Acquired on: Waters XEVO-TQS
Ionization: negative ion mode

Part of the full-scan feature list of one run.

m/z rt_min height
196.668 5.97 8.7e5
123.939 5.97 7.8e5
451.006 5.97 7.4e5
264.913 6.02 1.3e6
477.763 6.02 1.2e6
478.595 6.02 1.2e6
286.871 6.02 1.1e6
197.308 6.02 7.9e5
256.206 6.06 1.5e6
117.217 6.06 1.4e6
340.965 6.06 1.4e6
168.627 6.06 1.2e6
187.001 6.06 1.0e6
169.203 6.10 1.6e6
179.639 6.10 1.3e6
88.790 6.10 1.2e6
158.832 6.10 8.9e5
240.906 6.10 8.1e5
250.957 6.15 1.3e6
127.973 6.15 1.3e6
269.138 6.15 1.3e6
264.785 6.15 9.6e5
168.883 6.19 1.7e6
180.407 6.19 1.4e6
340.901 6.19 1.4e6
451.198 6.19 1.2e6
137.256 6.24 1.7e6
168.947 6.24 1.6e6
232.967 6.24 1.5e6
232.647 6.24 1.3e6
449.597 6.24 1.2e6
117.025 6.28 1.7e6
265.105 6.28 1.6e6
94.488 6.28 1.5e6
116.769 6.28 1.4e6
293.145 6.28 1.2e6
134.887 6.28 9.5e5
451.262 6.32 1.7e6
116.704 6.32 1.6e6
197.180 6.32 1.4e6
197.116 6.32 1.3e6
59.402 6.32 1.1e6
498.631 6.32 9.2e5
232.583 6.32 8.8e5
147.051 6.37 1.6e6
340.837 6.37 1.5e6
127.845 6.37 9.2e5
499.143 6.41 1.7e6
137.192 6.41 1.2e6
283.990 6.41 1.1e6
137.896 6.41 1.0e6
151.917 6.41 1.0e6
196.668 6.41 9.5e5
340.773 6.41 8.3e5
498.375 6.46 9.7e5
194.876 6.50 1.4e6
169.267 6.50 1.2e6
266.833 6.50 9.2e5
136.616 6.50 8.9e5
195.132 6.50 8.6e5
478.595 6.50 8.6e5
478.147 6.54 1.4e6
498.951 6.54 1.3e6
136.104 6.54 1.1e6
156.655 6.54 1.1e6
241.290 6.54 1.1e6
156.783 6.54 1.1e6
127.781 6.54 9.9e5
255.886 6.59 1.5e6
168.691 6.59 1.3e6
136.680 6.59 1.1e6
172.404 6.63 1.4e6
269.010 6.63 8.8e5
208.960 6.68 1.5e6
156.975 6.68 1.3e6
451.006 6.68 1.1e6
154.478 6.68 7.7e5
498.887 6.72 1.5e6
114.592 6.72 1.4e6
217.347 6.72 1.3e6
195.196 6.72 1.3e6
268.946 6.72 8.3e5
150.445 6.72 8.1e5
154.734 6.76 1.2e6
154.542 6.76 1.0e6
89.110 6.76 8.4e5
266.705 6.76 6.6e5
168.563 6.81 1.4e6
341.093 6.81 1.3e6
241.226 6.81 1.3e6
197.180 6.81 1.2e6
477.891 6.81 1.2e6
292.889 6.85 1.4e6
127.909 6.85 1.4e6
256.078 6.90 1.5e6
119.329 6.90 1.5e6
194.812 6.90 1.4e6
236.873 6.90 1.2e6
175.093 6.90 8.1e5
200.701 6.94 1.4e6
292.825 6.94 1.3e6
451.070 6.94 1.2e6
121.378 6.94 1.0e6
95.320 6.98 1.6e6
208.896 6.98 1.4e6
168.755 6.98 1.3e6
451.326 6.98 1.3e6
283.670 6.98 1.2e6
268.754 6.98 1.1e6
128.101 6.98 1.0e6
210.753 6.98 9.2e5
233.288 6.98 8.8e5
114.528 7.03 1.5e6
241.162 7.03 1.3e6
93.208 7.03 1.1e6
196.604 7.07 1.2e6
157.039 7.07 1.1e6
117.281 7.07 1.1e6
197.116 7.12 1.6e6
156.911 7.12 1.5e6
340.901 7.12 1.1e6
137.192 7.16 1.6e6
477.827 7.16 1.6e6
197.244 7.16 1.3e6
126.052 7.16 1.3e6
498.631 7.16 1.1e6
256.462 7.20 1.4e6
450.814 7.20 1.4e6
293.081 7.20 1.3e6
292.953 7.20 9.8e5
239.241 7.20 8.2e5
284.054 7.20 8.1e5
256.783 7.20 7.0e5
238.857 7.25 1.4e6
127.781 7.25 1.3e6
286.743 7.25 8.6e5
120.610 7.29 1.6e6
211.073 7.29 1.6e6
240.970 7.29 1.4e6
164.401 7.29 1.3e6
209.216 7.29 1.3e6
169.011 7.29 1.3e6
234.632 7.29 1.3e6
115.168 7.29 1.2e6
265.425 7.29 1.1e6
137.256 7.29 1.1e6
157.167 7.29 9.8e5
97.305 7.33 1.6e6
197.180 7.33 1.5e6
136.680 7.33 1.5e6
256.718 7.33 1.4e6
137.128 7.33 1.3e6
209.088 7.33 1.3e6
208.768 7.33 1.3e6
110.814 7.33 1.2e6
240.522 7.33 8.6e5
120.674 7.38 1.5e6
292.761 7.38 1.5e6
240.714 7.38 1.4e6
128.165 7.38 1.3e6
256.078 7.38 1.0e6
211.201 7.38 9.4e5
134.759 7.42 1.3e6
240.650 7.42 1.1e6
253.005 7.42 1.1e6
168.691 7.42 1.0e6
293.145 7.42 9.7e5
227.142 7.42 9.5e5
76.753 7.42 6.9e5
174.837 7.47 1.1e6
141.289 7.51 1.3e6
340.709 7.55 1.4e6
233.288 7.55 1.1e6
154.414 7.55 9.8e5
293.209 7.55 9.5e5
210.817 7.60 1.6e6
174.709 7.60 1.5e6
135.847 7.60 9.7e5
127.717 7.60 8.5e5
478.019 7.64 1.5e6
478.403 7.64 1.3e6
117.217 7.69 1.7e6
59.402 7.69 1.4e6
269.138 7.69 1.4e6
256.398 7.69 1.4e6
168.819 7.69 1.1e6
250.829 7.69 1.0e6
341.093 7.69 9.5e5
240.970 7.73 1.6e6
180.151 7.77 1.6e6
250.765 7.77 1.5e6
286.807 7.77 1.4e6
157.039 7.77 1.3e6
269.202 7.77 1.1e6
115.232 7.77 8.6e5
216.514 7.82 1.6e6
478.211 7.82 1.5e6
146.859 7.82 1.2e6
253.197 7.82 1.2e6
76.753 7.82 1.0e6
258.959 7.86 1.6e6
174.645 7.86 1.5e6
234.888 7.86 1.3e6
250.957 7.91 1.1e6
115.104 7.91 9.9e5
180.343 7.91 8.6e5
251.277 7.91 8.3e5
264.849 7.95 1.4e6
199.165 7.95 9.2e5
114.656 7.99 1.6e6
224.773 7.99 1.4e6
62.347 7.99 1.3e6
256.270 7.99 1.2e6
235.016 7.99 1.1e6
288.535 7.99 9.3e5
313.694 7.99 8.8e5
174.517 7.99 8.6e5
450.558 8.04 1.6e6
224.709 8.04 1.4e6
128.101 8.08 1.7e6
210.945 8.08 1.6e6
227.142 8.08 1.5e6
250.893 8.08 1.3e6
292.441 8.08 9.2e5
292.569 8.08 8.2e5
116.704 8.13 1.7e6
141.289 8.13 1.5e6
114.784 8.17 1.2e6
255.694 8.17 1.1e6
77.137 8.21 1.7e6
264.593 8.21 1.5e6
293.145 8.21 1.3e6
210.881 8.21 1.2e6
310.813 8.21 9.1e5
313.950 8.21 8.2e5
478.531 8.26 1.6e6
119.329 8.26 1.4e6
225.157 8.26 1.3e6
252.941 8.26 1.1e6
272.851 8.30 1.5e6
136.616 8.30 1.4e6
174.133 8.30 1.3e6
310.877 8.30 9.8e5
270.931 8.30 8.9e5
208.512 8.34 1.4e6
127.781 8.34 9.0e5
140.649 8.39 1.7e6
217.347 8.39 1.6e6
137.128 8.39 1.5e6
211.201 8.39 1.4e6
257.039 8.39 1.2e6
157.103 8.39 8.3e5
174.709 8.43 1.7e6
175.093 8.43 1.5e6
179.895 8.43 1.3e6
377.134 8.43 1.0e6
257.167 8.43 1.0e6
288.664 8.48 1.6e6
127.909 8.48 1.6e6
195.260 8.48 1.6e6
120.994 8.48 1.5e6
174.901 8.48 1.3e6
121.314 8.48 1.1e6
209.216 8.52 1.4e6
184.952 8.52 1.2e6
127.845 8.52 1.2e6
310.941 8.52 1.1e6
233.288 8.52 1.0e6
220.996 8.52 1.0e6
224.645 8.52 1.0e6
250.957 8.56 1.6e6
250.829 8.56 1.6e6
127.973 8.56 1.4e6
175.029 8.56 1.4e6
478.211 8.56 1.2e6
180.087 8.56 9.7e5
282.646 8.56 8.7e5
156.911 8.61 1.6e6
196.476 8.61 1.3e6
76.561 8.61 1.2e6
210.689 8.61 1.1e6
141.225 8.65 1.6e6
211.009 8.65 1.6e6
250.893 8.70 1.2e6
289.112 8.70 9.5e5
311.070 8.74 1.6e6
250.701 8.74 1.1e6
212.865 8.74 9.8e5
211.137 8.78 1.4e6
194.363 8.78 1.3e6
272.915 8.78 1.2e6
95.384 8.78 1.1e6
289.048 8.78 9.8e5
241.034 8.78 9.5e5
168.883 8.78 9.4e5
235.080 8.78 8.9e5
137.256 8.78 8.2e5
118.625 8.83 1.6e6
164.465 8.83 1.5e6
110.878 8.83 1.3e6
377.070 8.83 1.2e6
169.075 8.83 1.0e6
288.728 8.83 9.9e5
134.823 8.83 9.4e5
174.837 8.87 1.5e6
236.873 8.87 1.2e6
121.186 8.92 1.6e6
293.081 8.92 1.6e6
172.340 8.92 1.4e6
128.229 8.92 1.2e6
272.787 8.92 1.2e6
288.535 8.92 1.2e6
477.827 8.92 1.1e6
78.930 8.92 1.1e6
185.016 8.92 1.0e6
234.760 8.92 9.8e5
96.985 8.92 8.4e5
217.283 8.96 1.6e6
114.976 8.96 1.1e6
265.489 8.96 1.1e6
127.845 8.96 1.1e6
286.743 9.00 1.5e6
127.781 9.00 1.3e6
268.690 9.00 1.3e6
313.886 9.00 1.2e6
233.352 9.00 1.1e6
352.744 9.00 9.7e5
137.064 9.05 1.3e6
240.714 9.05 1.2e6
250.893 9.09 1.6e6
173.941 9.09 1.5e6
250.765 9.09 1.5e6
272.467 9.09 1.2e6
256.590 9.09 9.8e5
141.161 9.14 1.5e6
256.655 9.14 1.2e6
174.645 9.14 1.2e6
250.957 9.14 1.1e6
96.793 9.14 1.0e6
313.822 9.18 1.4e6
174.005 9.18 1.2e6
288.599 9.18 8.9e5
288.728 9.22 1.3e6
284.246 9.22 1.2e6
250.701 9.22 1.1e6
137.256 9.22 1.0e6
288.664 9.27 9.2e5
479.299 9.27 7.8e5
154.414 9.31 1.5e6
59.402 9.31 1.4e6
173.364 9.31 1.3e6
293.273 9.35 1.6e6
250.637 9.35 1.4e6
116.833 9.40 1.5e6
286.359 9.40 1.4e6
135.847 9.40 1.4e6
632.732 9.40 1.2e6
632.284 9.44 1.6e6
119.329 9.44 1.6e6
210.753 9.44 1.2e6
325.089 9.44 9.5e5
210.689 9.49 1.3e6
77.265 9.49 1.1e6
367.019 9.49 9.5e5
217.091 9.53 1.3e6
197.308 9.57 1.3e6
199.101 9.57 9.0e5
150.445 9.62 1.2e6
690.595 9.66 1.5e6
116.897 9.66 1.4e6
253.005 9.66 1.1e6
480.515 9.66 6.6e5
691.043 9.71 1.6e6
310.877 9.71 1.3e6
216.963 9.71 1.1e6
420.919 9.75 1.7e6
151.981 9.75 1.4e6
227.078 9.75 1.4e6
216.642 9.75 1.4e6
114.976 9.75 1.3e6
311.198 9.75 9.6e5
114.528 9.75 7.5e5
92.952 9.79 1.2e6
227.206 9.79 1.1e6
325.025 9.79 9.8e5
324.705 9.88 1.1e6
324.769 9.88 7.1e5
281.109 9.97 1.7e6
254.542 9.97 1.6e6
62.347 9.97 1.5e6
269.266 9.97 1.4e6
136.872 9.97 9.2e5
324.897 10.01 1.3e6
499.271 10.06 1.7e6
151.917 10.06 1.5e6
241.290 10.06 1.3e6
169.139 10.06 1.1e6
185.016 10.10 1.6e6
265.489 10.10 1.6e6
479.619 10.10 1.5e6
